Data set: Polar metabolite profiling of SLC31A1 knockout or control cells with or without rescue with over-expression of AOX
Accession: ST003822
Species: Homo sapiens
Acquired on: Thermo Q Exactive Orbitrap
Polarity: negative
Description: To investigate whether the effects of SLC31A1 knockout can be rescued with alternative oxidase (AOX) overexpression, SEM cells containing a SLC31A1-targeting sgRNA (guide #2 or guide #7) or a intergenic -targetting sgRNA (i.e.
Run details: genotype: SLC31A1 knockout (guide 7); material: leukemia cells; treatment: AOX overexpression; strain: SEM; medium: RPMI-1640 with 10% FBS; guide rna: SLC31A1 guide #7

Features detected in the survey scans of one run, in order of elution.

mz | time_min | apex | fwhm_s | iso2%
154.916 | 18.54 | 2.2e5 | 18 | -
440.804 | 18.54 | 9.7e4 | 15 | -
904.601 | 18.54 | 7.8e4 | 17 | -
676.697 | 18.56 | 1.1e5 | 16 | -
118.958 | 18.57 | 1.8e5 | 28 | -
112.988 | 18.57 | 1.0e5 | 11 | -
97.984 | 18.57 | 9.2e4 | 24 | -
433.817 | 18.60 | 7.0e4 | 26 | -
713.705 | 18.60 | 6.8e4 | 24 | -
717.727 | 18.75 | 8.7e4 | 22 | -
664.744 | 18.77 | 8.4e4 | 22 | -
583.777 | 18.77 | 7.3e4 | 20 | -
758.701 | 18.77 | 7.2e4 | 14 | -
705.718 | 18.77 | 7.1e4 | 29 | -
636.761 | 18.79 | 7.8e4 | 26 | -
742.725 | 18.80 | 8.9e4 | 23 | -
697.732 | 18.82 | 7.8e4 | 20 | -
962.647 | 18.83 | 7.3e4 | 31 | -
656.757 | 18.83 | 6.8e4 | 28 | -
856.681 | 18.85 | 1.4e5 | 31 | -
603.773 | 18.87 | 6.8e4 | 26 | -
628.774 | 18.88 | 2.4e5 | 31 | -
709.740 | 18.88 | 7.5e4 | 23 | -
734.739 | 18.90 | 1.5e5 | 26 | -
681.759 | 18.90 | 8.1e4 | 25 | -
355.874 | 18.92 | 1.9e5 | 34 | -
440.861 | 18.93 | 2.8e5 | 33 | -
546.825 | 18.93 | 1.0e5 | 28 | -
689.745 | 18.93 | 8.3e4 | 26 | -
400.869 | 18.95 | 6.5e5 | 33 | -
648.771 | 18.95 | 7.1e4 | 23 | -
375.870 | 18.96 | 1.7e5 | 31 | -
620.788 | 18.96 | 8.3e4 | 18 | -
762.725 | 18.96 | 6.8e4 | 19 | -
506.833 | 18.98 | 1.8e5 | 30 | -
408.856 | 18.98 | 2.3e5 | 30 | -
347.887 | 19.01 | 1.9e5 | 22 | -
840.708 | 19.01 | 1.5e5 | 23 | -
946.673 | 19.01 | 6.9e4 | 26 | -
367.883 | 19.03 | 1.6e5 | 25 | -
612.801 | 19.03 | 1.3e5 | 26 | -
